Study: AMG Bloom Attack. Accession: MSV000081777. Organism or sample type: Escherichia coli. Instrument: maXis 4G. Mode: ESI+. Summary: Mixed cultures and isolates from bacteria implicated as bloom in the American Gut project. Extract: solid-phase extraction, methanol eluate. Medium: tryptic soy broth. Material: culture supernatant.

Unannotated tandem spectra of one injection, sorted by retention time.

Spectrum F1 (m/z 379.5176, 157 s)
|ProductMz|Height|
|---:|---:|
|118.0258|100|
|245.0054|92|
|344.0092|86|
|217.0242|84|
|143.0448|66|
|171.0273|58|
|226.9886|55|
|102.0024|55|
|268.0304|52|
|229.0027|33|
|120.0192|32|
|199.0070|28|
|84.0005|22|
|326.0086|18|
|345.0110|18|
|183.0196|17|
|316.0067|13|
|141.0291|12|

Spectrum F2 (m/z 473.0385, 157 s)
|ProductMz|Height|
|---:|---:|
|229.0397|100|
|217.0246|15|
|245.0056|12|
|230.0414|11|
|376.0337|8|
|473.0377|8|
|120.0194|7|
|86.0521|4|

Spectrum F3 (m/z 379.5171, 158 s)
|ProductMz|Height|
|---:|---:|
|118.0260|100|
|245.0043|69|
|217.0235|66|
|344.0074|59|
|143.0458|55|
|268.0289|49|
|226.9876|46|
|171.0261|41|
|102.0026|39|
|229.0027|34|
|120.0199|29|
|84.0008|21|
|199.0077|20|
|326.0045|18|
|183.0197|17|
|141.0300|14|
|86.0527|12|
|244.0075|11|

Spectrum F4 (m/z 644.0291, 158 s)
|ProductMz|Height|
|---:|---:|
|229.0392|100|
|530.0311|77|
|344.0090|54|
|588.0068|45|
|155.0024|25|
|531.0328|23|
|127.0221|21|
|217.0236|18|
|226.9876|16|
|199.0078|15|
|589.0120|14|
|230.0416|13|
|301.9972|11|
|345.0103|10|
|229.0039|10|
|245.0046|9|
|120.0191|9|
|376.0349|9|

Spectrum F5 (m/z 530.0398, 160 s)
|ProductMz|Height|
|---:|---:|
|229.0431|100|
|127.0236|23|
|155.0049|21|
|530.0393|16|
|230.0453|14|
|302.0033|10|
|376.0400|7|
|120.0217|7|
|399.0088|5|
|284.0017|3|

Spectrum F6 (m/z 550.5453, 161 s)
|ProductMz|Height|
|---:|---:|
|230.0099|100|
|136.0134|28|
|155.0112|19|
|365.0543|17|
|235.0383|17|
|217.0355|14|
|231.0120|12|
|337.0726|12|
|183.0666|10|
|245.0180|9|
|212.9910|9|
|263.0207|8|
|127.0285|5|
|252.0211|5|
|120.0253|5|
|133.0000|4|
|366.0570|4|
|240.0626|4|

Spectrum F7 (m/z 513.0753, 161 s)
|ProductMz|Height|
|---:|---:|
|245.0121|100|
|171.0778|29|
|199.0615|16|
|120.0299|14|
|217.0433|13|
|246.0152|12|
|455.0776|11|
|342.0401|10|
|84.0084|7|
|227.0091|6|
|195.0311|5|
|292.0444|5|
|126.0018|4|
|472.0967|4|
|86.0595|4|
|101.0280|4|
|456.0807|3|
|167.0479|3|

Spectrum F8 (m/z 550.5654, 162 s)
|ProductMz|Height|
|---:|---:|
|230.0183|100|
|136.0184|26|
|365.0680|18|
|155.0163|18|
|235.0465|16|
|217.0432|14|
|337.0843|12|
|231.0203|10|
|245.0271|9|
|183.0724|9|
|212.9990|8|
|263.0299|8|
|133.0048|5|
|252.0292|5|
|127.0333|4|
|120.0304|4|
|366.0696|4|
|360.0434|4|

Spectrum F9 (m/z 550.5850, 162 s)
|ProductMz|Height|
|---:|---:|
|230.0265|100|
|136.0236|23|
|365.0802|19|
|155.0222|17|
|235.0551|16|
|337.0961|13|
|217.0511|12|
|231.0280|11|
|263.0395|10|
|183.0795|9|
|213.0061|8|
|245.0350|8|
|127.0379|4|
|252.0392|4|
|360.0553|4|
|116.0253|4|
|120.0341|4|
|366.0853|4|

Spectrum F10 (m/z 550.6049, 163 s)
|ProductMz|Height|
|---:|---:|
|230.0353|100|
|136.0286|23|
|365.0940|21|
|155.0278|20|
|235.0634|19|
|231.0199|16|
|217.0592|15|
|337.1075|14|
|213.0152|11|
|263.0507|10|
|183.0872|10|
|245.0440|10|
|229.0763|9|
|86.0659|7|
|120.0392|7|
|116.0288|6|
|399.0658|6|
|127.0418|5|

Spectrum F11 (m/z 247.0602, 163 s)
|ProductMz|Height|
|---:|---:|
|247.0598|100|
|120.0378|84|
|174.0681|63|
|219.0735|44|
|202.0521|14|
|91.0209|5|
|148.0270|5|
|112.9917|5|
|103.0179|4|
|114.0019|3|
|100.0497|3|
|143.0592|3|
|221.0990|3|
|79.0212|3|
|82.0411|3|
|100.0164|3|
|102.9827|3|
|121.0372|3|

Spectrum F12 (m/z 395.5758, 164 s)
|ProductMz|Height|
|---:|---:|
|145.0261|100|
|217.0229|65|
|229.0198|54|
|203.0120|53|
|136.0301|36|
|229.0769|35|
|120.0380|28|
|157.0218|28|
|156.0266|25|
|168.0224|25|
|394.0412|24|
|144.0302|22|
|116.0297|22|
|217.0586|21|
|245.0443|20|
|130.0210|19|
|86.0668|18|
|183.0288|15|

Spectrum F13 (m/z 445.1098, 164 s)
|ProductMz|Height|
|---:|---:|
|136.0333|100|
|235.0720|59|
|229.0847|58|
|383.1123|55|
|399.0809|31|
|217.0670|26|
|245.0535|25|
|155.0331|20|
|263.0599|18|
|286.0899|15|
|120.0431|12|
|127.0467|12|
|137.0363|10|
|384.1153|10|
|86.0693|9|
|236.0749|7|
|230.0869|6|
|116.0342|6|

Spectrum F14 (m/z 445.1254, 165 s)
|ProductMz|Height|
|---:|---:|
|136.0385|100|
|383.1263|60|
|229.0928|59|
|235.0812|59|
|399.0951|33|
|217.0748|27|
|245.0621|23|
|263.0689|21|
|155.0395|18|
|286.0992|15|
|127.0511|12|
|120.0481|12|
|384.1295|12|
|137.0409|11|
|230.0947|10|
|236.0843|10|
|86.0716|7|
|400.0970|7|

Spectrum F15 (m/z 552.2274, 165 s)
|ProductMz|Height|
|---:|---:|
|229.0933|100|
|552.2282|86|
|211.0869|33|
|324.1417|28|
|183.0994|25|
|86.0717|14|
|230.0962|13|
|342.1459|10|
|439.1743|7|
|230.0518|7|
|184.1031|3|
|212.0882|3|
|325.1479|3|
|98.0331|3|

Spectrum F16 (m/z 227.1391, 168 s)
|ProductMz|Height|
|---:|---:|
|227.1394|100|
|86.0812|47|
|154.1333|23|
|199.1513|15|
|114.0724|10|
|182.1258|9|
|84.0678|4|
|183.0615|3|
|183.1246|3|
|87.0824|2|
|98.0796|2|
|155.1385|2|
|201.1576|2|
|97.0654|2|
|98.1230|2|
|123.0606|1|

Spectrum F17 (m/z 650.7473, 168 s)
|ProductMz|Height|
|---:|---:|
|230.0765|100|
|229.1180|47|
|440.1805|42|
|244.0903|27|
|201.0920|26|
|300.1436|22|
|183.1184|16|
|173.1006|16|
|155.0550|15|
|86.0812|13|
|212.0691|13|
|245.0866|13|
|609.2422|12|
|116.0501|11|
|120.0603|10|
|326.1560|10|
|231.0677|10|
|213.0530|10|

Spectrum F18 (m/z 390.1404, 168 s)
|ProductMz|Height|
|---:|---:|
|120.0603|100|
|132.0797|56|
|86.0813|52|
|231.0758|48|
|166.0593|38|
|197.0972|27|
|230.0637|15|
|184.0466|11|
|121.0638|10|
|229.0607|10|
|84.0304|10|
|184.0637|8|
|259.0651|8|
|232.0806|7|
|130.0468|6|
|185.0483|6|
|183.0639|6|
|279.1278|5|

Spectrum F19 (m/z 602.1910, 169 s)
|ProductMz|Height|
|---:|---:|
|217.1062|100|
|360.1477|90|
|340.0911|65|
|116.0552|49|
|245.0982|49|
|459.1513|47|
|120.0647|42|
|167.0603|32|
|487.1411|31|
|361.1517|24|
|263.1067|14|
|460.1528|13|
|602.1943|12|
|218.1114|12|
|341.0954|10|
|488.1474|8|
|160.0292|8|
|183.1262|8|

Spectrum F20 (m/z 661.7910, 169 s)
|ProductMz|Height|
|---:|---:|
|245.0831|100|
|298.1387|17|
|86.0853|16|
|583.2537|15|
|496.2538|13|
|192.0887|12|
|169.1109|12|
|397.1934|11|
|199.0821|11|
|246.0865|10|
|120.0650|9|
|171.0923|9|
|342.1404|7|
|244.0992|7|
|229.1259|6|
|101.0571|6|
|217.1071|6|
|84.0326|6|

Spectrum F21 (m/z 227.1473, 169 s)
|ProductMz|Height|
|---:|---:|
|227.1477|100|
|86.0844|42|
|182.1314|20|
|199.1571|16|
|154.1406|16|
|114.0759|11|
|181.1490|3|
|98.0852|3|
|183.0680|3|
|183.1380|2|
|87.0828|2|
|110.0435|2|
|112.0984|2|
|184.1308|2|
|200.1445|2|
|79.0483|2|
|84.0407|2|
|168.0172|1|

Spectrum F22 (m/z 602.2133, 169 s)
|ProductMz|Height|
|---:|---:|
|360.1609|100|
|217.1142|97|
|340.1032|75|
|245.1067|57|
|459.1660|50|
|116.0592|46|
|487.1601|35|
|167.0666|30|
|120.0690|25|
|361.1651|23|
|263.1172|16|
|229.1353|16|
|602.2130|15|
|488.1646|12|
|460.1694|12|
|341.1044|12|
|86.0879|11|
|218.1168|10|

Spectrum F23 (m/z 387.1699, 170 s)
|ProductMz|Height|
|---:|---:|
|229.0771|100|
|184.0606|64|
|183.0757|45|
|230.0816|24|
|130.0522|20|
|120.0676|19|
|86.0878|16|
|188.0538|12|
|156.0649|11|
|146.0475|11|
|342.1573|10|
|387.1688|10|
|211.0677|8|
|129.0569|7|
|385.1463|7|
|132.0885|6|
|118.0544|6|
|229.1312|5|

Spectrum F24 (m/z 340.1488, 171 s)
|ProductMz|Height|
|---:|---:|
|340.1480|100|
|234.1110|87|
|212.1072|69|
|116.0636|50|
|185.0969|17|
|168.0443|16|
|325.1861|15|
|86.0911|15|
|107.0434|12|
|195.0814|11|
|233.1036|9|
|213.1110|8|
|235.1144|6|
|223.0761|6|
|190.0859|5|
|219.0896|5|
|197.0951|5|
|206.1200|4|

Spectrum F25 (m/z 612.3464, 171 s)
|ProductMz|Height|
|---:|---:|
|174.0632|100|
|344.1775|75|
|199.1411|74|
|287.1463|70|
|245.1120|48|
|171.1461|40|
|227.0979|33|
|583.3176|32|
|259.1515|27|
|120.0784|27|
|298.2082|24|
|217.1299|22|
|342.1782|21|
|230.1106|21|
|197.1245|20|
|199.1053|17|
|345.1796|17|
|86.0943|16|

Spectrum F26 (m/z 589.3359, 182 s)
|ProductMz|Height|
|---:|---:|
|326.2083|100|
|236.1395|38|
|229.1548|35|
|184.0758|32|
|151.0500|32|
|264.1353|31|
|219.1137|23|
|163.0514|19|
|327.2093|17|
|347.1400|12|
|319.1483|11|
|86.0956|9|
|245.1143|9|
|215.1385|9|
|152.0341|8|
|134.0228|6|
|185.0780|5|
|237.1377|5|

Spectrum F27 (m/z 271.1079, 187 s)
|ProductMz|Height|
|---:|---:|
|271.1089|100|
|142.0647|25|
|158.0583|13|
|169.0746|13|
|225.0993|12|
|130.0625|12|
|115.0522|11|
|144.0772|9|
|158.0801|8|
|253.0933|7|
|180.0836|7|
|174.0546|7|
|207.0932|6|
|245.1018|5|
|182.0748|5|
|178.0665|4|
|243.1121|4|
|143.0683|4|

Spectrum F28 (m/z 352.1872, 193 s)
|ProductMz|Height|
|---:|---:|
|235.1084|100|
|179.1172|57|
|352.1887|43|
|236.1076|18|
|194.1181|10|
|307.2045|10|
|180.1222|7|
|116.0719|6|
|167.1180|5|
|86.0968|5|
|193.1443|5|
|123.0562|5|
|122.0959|4|
|308.2074|4|
|161.1073|4|
|207.1236|4|
|134.0979|4|
|233.1282|4|

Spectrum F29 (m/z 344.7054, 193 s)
|ProductMz|Height|
|---:|---:|
|249.1595|100|
|221.1654|51|
|153.1025|34|
|193.1687|27|
|244.1277|26|
|227.0995|23|
|209.1472|22|
|147.0744|15|
|130.0504|14|
|250.1640|14|
|267.1402|7|
|222.1701|6|
|245.1367|6|
|299.1804|6|
|343.1605|5|
|101.0686|5|
|151.0927|5|
|179.1175|5|

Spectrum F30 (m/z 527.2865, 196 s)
|ProductMz|Height|
|---:|---:|
|200.0694|100|
|299.1392|46|
|271.1438|31|
|229.1548|25|
|172.0746|15|
|201.0754|10|
|300.1405|6|
|272.1438|5|
|230.1595|5|
|145.0655|3|

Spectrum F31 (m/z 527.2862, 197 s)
|ProductMz|Height|
|---:|---:|
|200.0703|100|
|299.1403|56|
|229.1537|29|
|271.1451|24|
|172.0732|18|
|201.0717|13|
|300.1417|10|
|272.1386|6|
|86.0960|6|
|144.0816|5|
|365.2199|5|
|253.1354|5|
|127.0882|4|
|155.0799|4|
|185.0443|4|
|287.1514|4|
|273.1469|4|
|206.0546|3|

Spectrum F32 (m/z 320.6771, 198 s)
|ProductMz|Height|
|---:|---:|
|287.1515|100|
|315.1461|85|
|192.0763|59|
|116.0684|54|
|220.0725|34|
|146.0709|32|
|174.0684|27|
|288.1571|27|
|86.0974|17|
|316.1463|12|
|117.0717|10|
|274.1199|9|
|154.1268|9|
|147.0547|8|
|289.1685|8|
|193.1142|7|
|119.0589|7|
|299.1180|6|

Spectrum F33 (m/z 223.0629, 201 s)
|ProductMz|Height|
|---:|---:|
|223.0598|100|
|207.0318|44|
|209.0101|41|
|191.0012|25|
|216.9728|22|
|136.0966|22|
|210.0081|20|
|151.1046|19|
|123.0919|19|
|179.1249|19|
|196.1289|19|
|201.1150|18|
|164.1057|18|
|214.9769|18|
|115.0505|17|
|189.0151|17|
|149.0344|16|
|149.1087|16|

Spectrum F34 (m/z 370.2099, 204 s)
|ProductMz|Height|
|---:|---:|
|273.1340|100|
|178.0605|74|
|229.1543|66|
|301.1281|60|
|206.0553|33|
|274.1357|20|
|302.1310|17|
|160.0496|13|
|183.1496|12|
|86.0950|11|
|188.0439|10|
|211.1461|9|
|230.1571|7|
|179.0612|5|
|132.0535|5|
|207.0552|4|
|161.0534|4|

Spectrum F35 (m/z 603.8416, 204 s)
|ProductMz|Height|
|---:|---:|
|344.1822|100|
|230.1115|83|
|583.3211|64|
|154.1222|38|
|227.1027|34|
|136.0750|33|
|342.1814|26|
|455.2668|26|
|217.1299|25|
|86.0967|21|
|199.1086|21|
|345.1853|21|
|120.0793|20|
|584.3218|18|
|365.2201|18|
|281.1843|15|
|337.2249|15|
|245.1229|15|

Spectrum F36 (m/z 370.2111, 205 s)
|ProductMz|Height|
|---:|---:|
|273.1352|100|
|301.1301|92|
|229.1549|91|
|178.0601|48|
|206.0551|37|
|183.1486|22|
|274.1390|21|
|302.1341|16|
|86.0944|12|
|160.0495|11|
|211.1446|11|
|230.1574|9|
|179.0654|5|
|188.0450|5|
|207.0598|4|
|132.0544|4|
|242.1396|4|
|132.1025|3|

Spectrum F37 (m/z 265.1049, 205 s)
|ProductMz|Height|
|---:|---:|
|265.1062|100|
|166.0858|25|
|171.0994|14|
|180.0827|13|
|248.0933|12|
|252.1242|12|
|120.0767|12|
|247.0329|12|
|114.0326|11|
|167.0673|11|
|144.0396|10|
|223.1097|10|
|200.0553|10|
|200.9038|9|
|142.0600|9|
|148.0777|8|
|178.0946|8|
|220.1217|8|

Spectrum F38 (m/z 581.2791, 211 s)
|ProductMz|Height|
|---:|---:|
|581.2787|100|
|531.7409|23|
|532.2427|10|
|245.1121|8|
|229.1567|7|
|341.1680|6|
|120.0781|5|
|410.1916|5|
|331.6696|5|
|532.7480|5|
|573.2835|5|
|317.6607|5|
|365.2142|5|
|465.2432|5|
|395.6957|5|
|370.1516|5|
|387.1815|5|
|311.1420|4|

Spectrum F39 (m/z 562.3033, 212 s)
|ProductMz|Height|
|---:|---:|
|431.1694|100|
|245.1065|83|
|130.0649|68|
|249.1607|65|
|257.1070|64|
|295.1695|36|
|344.1882|35|
|197.1258|33|
|217.0901|29|
|217.1335|28|
|221.1678|28|
|432.1780|27|
|218.0955|26|
|258.1122|23|
|256.0973|23|
|246.1145|22|
|486.2739|19|
|193.1682|18|

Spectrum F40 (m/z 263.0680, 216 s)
|ProductMz|Height|
|---:|---:|
|263.0677|100|
|120.0803|15|
|137.0782|13|
|248.0844|12|
|124.0277|10|
|86.0940|9|
|152.0638|9|
|163.0922|9|
|237.0791|9|
|84.0892|9|
|190.0305|9|
|219.0822|9|
|221.1070|8|
|147.0413|8|
|217.0825|8|
|108.0515|7|
|235.0471|7|
|190.0782|7|

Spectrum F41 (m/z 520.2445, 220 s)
|ProductMz|Height|
|---:|---:|
|520.2436|100|
|463.7019|36|
|464.2029|18|
|249.1582|11|
|464.7060|10|
|136.0741|7|
|86.0949|5|
|221.1656|4|
|441.2070|3|
|383.2311|3|
|155.0811|2|
|184.1319|2|
|465.2008|2|
|252.1344|2|
|229.1550|2|
|205.0165|2|
|415.1640|2|
|324.1351|2|

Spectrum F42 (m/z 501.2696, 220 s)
|ProductMz|Height|
|---:|---:|
|136.0738|100|
|383.2277|28|
|229.1534|24|
|217.1328|16|
|399.2054|15|
|155.0803|11|
|144.0791|9|
|137.0792|9|
|384.2333|7|
|472.2373|6|
|245.1221|6|
|400.2047|6|
|120.0795|5|
|127.0854|4|
|286.1678|4|
|375.2047|4|
|246.1287|4|
|86.0956|4|

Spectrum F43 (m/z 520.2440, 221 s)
|ProductMz|Height|
|---:|---:|
|520.2419|100|
|463.7025|34|
|464.2039|22|
|249.1582|11|
|86.0954|10|
|464.7093|8|
|229.1548|7|
|136.0759|5|
|130.0658|3|
|221.1666|3|
|263.0835|3|
|364.1452|3|
|217.1108|3|
|281.0996|3|
|203.1163|3|
|194.0669|2|
|244.1223|2|
|363.6672|2|

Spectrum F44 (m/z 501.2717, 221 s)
|ProductMz|Height|
|---:|---:|
|136.0751|100|
|399.2057|34|
|383.2320|32|
|229.1520|24|
|137.0753|19|
|119.0456|9|
|245.1228|9|
|91.0498|9|
|496.2630|9|
|120.0777|8|
|170.0584|8|
|184.1107|8|
|124.9396|8|
|286.1821|8|
|184.1434|7|
|271.1356|7|
|212.1498|7|
|346.1828|7|

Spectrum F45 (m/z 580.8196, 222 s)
|ProductMz|Height|
|---:|---:|
|235.1440|100|
|207.1489|31|
|344.1817|22|
|236.1451|12|
|227.1020|11|
|199.1040|11|
|120.0817|10|
|342.1913|9|
|237.1514|8|
|346.1829|7|
|179.1528|7|
|195.1125|6|
|455.2622|6|
|343.1823|5|
|409.2392|5|
|555.3578|5|
|183.1095|5|
|345.1918|4|

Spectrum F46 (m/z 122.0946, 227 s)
|ProductMz|Height|
|---:|---:|
|105.0690|100|
|122.0970|20|
|105.0463|7|
|79.0524|6|
|81.0288|5|
|97.0703|3|

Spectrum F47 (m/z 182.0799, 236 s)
|ProductMz|Height|
|---:|---:|
|182.0819|100|
|153.1365|38|
|155.1213|26|
|164.0716|19|
|172.0712|17|
|158.0855|15|
|136.0901|13|
|163.0645|13|
|177.0683|11|
|133.0736|10|
|121.0741|10|
|133.9410|9|
|138.0790|9|
|140.0736|9|
|169.0570|9|
|156.0645|9|
|88.9301|8|
|138.0586|8|

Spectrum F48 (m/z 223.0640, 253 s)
|ProductMz|Height|
|---:|---:|
|223.0618|100|
|190.9995|60|
|211.0099|45|
|187.0365|37|
|171.2131|36|
|207.0340|36|
|196.9751|35|
|218.9701|35|
|153.9958|34|
|135.1224|33|
|209.0083|31|
|186.0316|30|
|195.0373|27|
|218.0358|27|
|107.0616|26|
|166.0840|26|
|195.1140|26|
|171.0141|25|

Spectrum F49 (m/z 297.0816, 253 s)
|ProductMz|Height|
|---:|---:|
|266.9977|100|
|283.0317|75|
|211.1371|73|
|268.0015|55|
|213.0004|52|
|225.0459|49|
|226.0484|49|
|282.0560|45|
|294.0446|45|
|167.0278|43|
|239.2489|43|
|275.2533|43|
|84.9580|42|
|151.0808|40|
|177.0913|40|
|209.0954|40|
|218.9807|39|
|203.1173|37|

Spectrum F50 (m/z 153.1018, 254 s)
|ProductMz|Height|
|---:|---:|
|153.1028|100|
|135.0928|49|
|123.0894|24|
|130.0588|15|
|134.0141|14|
|110.0616|12|
|118.0099|9|
|120.9068|8|
|119.0619|8|
|122.0839|8|
|134.0805|8|
|96.0141|7|
|93.0311|6|
|148.9967|6|
|136.0912|5|

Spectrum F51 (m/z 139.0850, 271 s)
|ProductMz|Height|
|---:|---:|
|139.0864|100|
|121.0718|38|
|109.0755|15|
|108.0667|9|
|110.0767|9|
|93.0475|6|
|119.0100|6|
|128.0484|5|
|93.0317|5|
|97.0209|5|
|109.0301|5|
|95.0593|4|
|96.0438|4|
|96.0641|4|

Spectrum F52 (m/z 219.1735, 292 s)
|ProductMz|Height|
|---:|---:|
|219.1764|100|
|163.1109|16|
|176.1003|11|
|143.0825|9|
|190.1093|9|
|123.0747|9|
|135.9255|9|
|185.0117|9|
|167.0209|9|
|202.0344|8|
|146.1033|7|
|97.0995|7|
|175.1115|7|
|215.9600|7|
|201.1094|7|
|203.1479|7|
|161.0970|6|
|212.9982|6|

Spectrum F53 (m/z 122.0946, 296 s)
|ProductMz|Height|
|---:|---:|
|105.0683|100|
|122.0936|24|
|105.0443|6|
|88.0218|6|

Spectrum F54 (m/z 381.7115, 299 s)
|ProductMz|Height|
|---:|---:|
|136.0754|100|
|147.0450|42|
|129.1005|39|
|215.1401|37|
|91.0520|31|
|181.0947|24|
|292.1305|18|
|169.0967|18|
|253.1734|16|
|129.0711|15|
|299.0927|15|
|153.0062|14|
|290.1144|14|
|130.0695|14|
|144.0852|14|
|153.0320|14|
|291.1778|14|
|239.1388|13|

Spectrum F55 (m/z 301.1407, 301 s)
|ProductMz|Height|
|---:|---:|
|301.1429|100|
|245.0724|28|
|153.0022|13|
|247.0879|13|
|299.1795|12|
|171.0116|12|
|232.0060|11|
|102.0541|10|
|268.1082|9|
|127.0862|9|
|294.9725|8|
|289.0378|7|
|219.9379|7|
|125.0899|7|
|284.0802|6|
|122.0812|6|
|184.0486|6|
|223.0435|6|

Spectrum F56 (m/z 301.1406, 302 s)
|ProductMz|Height|
|---:|---:|
|301.1393|100|
|261.1233|13|
|84.9601|12|
|241.0757|12|
|299.0663|10|
|84.0771|9|
|195.0310|9|
|183.1464|9|
|277.1208|9|
|159.1203|8|
|160.1038|8|
|86.0904|7|
|155.0202|7|
|184.0762|7|
|174.0848|7|
|299.3487|7|
|258.2517|6|
|175.0278|6|

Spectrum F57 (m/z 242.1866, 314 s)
|ProductMz|Height|
|---:|---:|
|242.1870|100|
|225.1608|69|
|84.0775|18|
|226.1617|15|
|141.1009|11|
|113.1066|10|
|129.1030|10|
|197.1637|4|
|221.1045|4|
|87.1002|4|
|154.0719|4|
|86.0945|3|
|142.1017|3|
|85.0409|3|
|86.0434|3|
|168.1027|3|
|231.0714|3|
|236.0208|3|

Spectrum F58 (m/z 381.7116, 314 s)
|ProductMz|Height|
|---:|---:|
|136.0768|100|
|129.1036|35|
|215.1378|23|
|147.0433|17|
|240.1323|17|
|257.1235|15|
|119.0440|14|
|250.0667|13|
|266.1300|13|
|183.0261|13|
|300.1815|12|
|155.1115|12|
|313.2074|12|
|130.0852|11|
|222.1121|11|
|221.1082|10|
|181.0933|10|
|204.1025|10|

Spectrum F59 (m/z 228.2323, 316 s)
|ProductMz|Height|
|---:|---:|
|228.2306|100|
|181.0956|19|
|110.0728|11|
|163.9339|10|
|193.0763|10|
|116.9475|7|
|83.0869|6|
|97.0728|6|
|168.0783|6|
|181.1599|6|
|214.1436|6|
|130.0605|6|
|212.1115|6|
|140.9910|6|
|186.9867|5|
|221.0714|5|
|98.9745|5|
|159.0845|5|

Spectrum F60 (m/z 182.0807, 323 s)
|ProductMz|Height|
|---:|---:|
|182.0826|100|
|153.1286|12|
|179.9883|11|
|132.0648|10|
|141.0726|10|
|126.1280|10|
|157.0710|10|
|84.0786|9|
|140.0691|9|
|99.0529|9|
|128.0526|9|
|118.0390|8|
|155.0459|8|
|156.0665|7|
|180.1286|7|
|122.0818|7|
|139.0678|7|
|139.1233|7|

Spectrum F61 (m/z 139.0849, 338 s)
|ProductMz|Height|
|---:|---:|
|139.0847|100|
|121.0718|43|
|115.0479|5|
|96.0655|5|
|130.0635|4|

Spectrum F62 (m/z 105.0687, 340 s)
|ProductMz|Height|
|---:|---:|
|105.0686|100|
|79.0528|12|
|84.0141|11|
|93.0168|9|
|79.0402|6|
|103.0489|6|

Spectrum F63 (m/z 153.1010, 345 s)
|ProductMz|Height|
|---:|---:|
|153.1027|100|
|122.0812|18|
|124.0861|14|
|135.0917|10|
|135.1160|10|
|98.0618|9|
|125.0674|5|

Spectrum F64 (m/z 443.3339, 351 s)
|ProductMz|Height|
|---:|---:|
|443.3345|100|
|137.0090|2|
|209.1311|2|
|119.0499|2|
|174.0962|2|
|400.9730|2|
|405.6652|2|
|153.9280|2|
|308.2207|2|
|116.0671|2|
|441.3184|2|
|110.0784|2|
|230.1225|2|
|231.0721|2|
|268.8734|2|
|290.9955|2|
|349.3749|2|
|425.7521|2|

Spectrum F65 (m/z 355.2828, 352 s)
|ProductMz|Height|
|---:|---:|
|355.2856|100|
|117.0736|14|
|331.3076|13|
|289.1100|13|
|325.0810|11|
|332.3217|10|
|111.0801|8|
|309.0696|7|
|349.3095|7|
|75.0301|7|
|263.2307|7|
|275.0597|7|
|195.1148|6|
|231.0318|6|
|211.1447|6|
|242.1538|6|
|150.1056|6|
|195.0375|6|

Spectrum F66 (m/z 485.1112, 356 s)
|ProductMz|Height|
|---:|---:|
|485.1131|100|
|442.2340|11|
|301.0623|10|
|225.0703|6|
|212.8532|5|
|343.0353|4|
|348.1004|4|
|244.1176|4|
|197.1103|4|
|282.0617|3|
|382.9491|3|
|280.1067|3|
|402.9517|3|
|189.1132|3|
|230.0294|3|
|252.0404|3|
|272.9914|3|
|145.0471|3|

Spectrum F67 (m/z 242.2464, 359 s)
|ProductMz|Height|
|---:|---:|
|242.2476|100|
|154.0723|11|
|86.0409|9|
|225.1538|8|
|218.0854|8|
|225.1221|7|
|100.0701|6|
|155.0763|6|
|113.1041|5|
|226.1538|5|
|197.1648|5|
|112.0701|4|
|169.0997|4|
|217.9404|4|
|238.9211|3|
|178.0124|3|

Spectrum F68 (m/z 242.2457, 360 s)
|ProductMz|Height|
|---:|---:|
|242.2445|100|
|225.1640|24|
|120.0887|13|
|124.1056|11|
|140.9838|10|
|175.0908|9|
|225.1259|9|
|226.1470|9|
|80.9408|9|
|154.0654|8|
|174.9043|8|
|202.1239|8|
|151.1079|8|
|178.8958|8|
|100.0746|7|
|146.1073|7|

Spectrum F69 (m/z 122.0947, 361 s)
|ProductMz|Height|
|---:|---:|
|105.0687|100|
|122.0967|29|
|106.0762|19|
|79.0529|9|
|88.0220|8|
|75.9448|5|
|100.0300|5|
|80.9351|5|

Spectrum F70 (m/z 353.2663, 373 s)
|ProductMz|Height|
|---:|---:|
|353.2669|100|
|331.3005|34|
|332.3076|13|
|198.1309|13|
|307.0746|12|
|142.9340|11|
|310.1505|9|
|305.1115|9|
|235.1068|8|
|315.1591|8|
|326.0623|8|
|338.3351|8|
|147.0816|8|
|233.0349|8|
|214.8674|8|
|161.0992|7|
|297.0547|7|
|148.8969|7|

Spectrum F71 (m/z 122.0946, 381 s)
|ProductMz|Height|
|---:|---:|
|105.0694|100|
|122.0928|29|
|79.0516|13|
|112.0172|7|
|106.0591|5|
|106.9811|4|

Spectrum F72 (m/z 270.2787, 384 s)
|ProductMz|Height|
|---:|---:|
|270.2812|100|
|211.1363|11|
|242.2512|10|
|85.0832|10|
|130.1245|10|
|144.0806|8|
|253.1806|7|
|166.0530|6|
|252.0524|6|
|195.1214|5|

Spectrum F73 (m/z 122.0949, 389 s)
|ProductMz|Height|
|---:|---:|
|105.0680|100|
|122.0943|31|
|108.9337|9|
|103.0554|7|
|116.9698|4|

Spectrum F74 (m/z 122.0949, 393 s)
|ProductMz|Height|
|---:|---:|
|105.0680|100|
|122.0949|26|
|100.8788|5|
|76.9291|4|
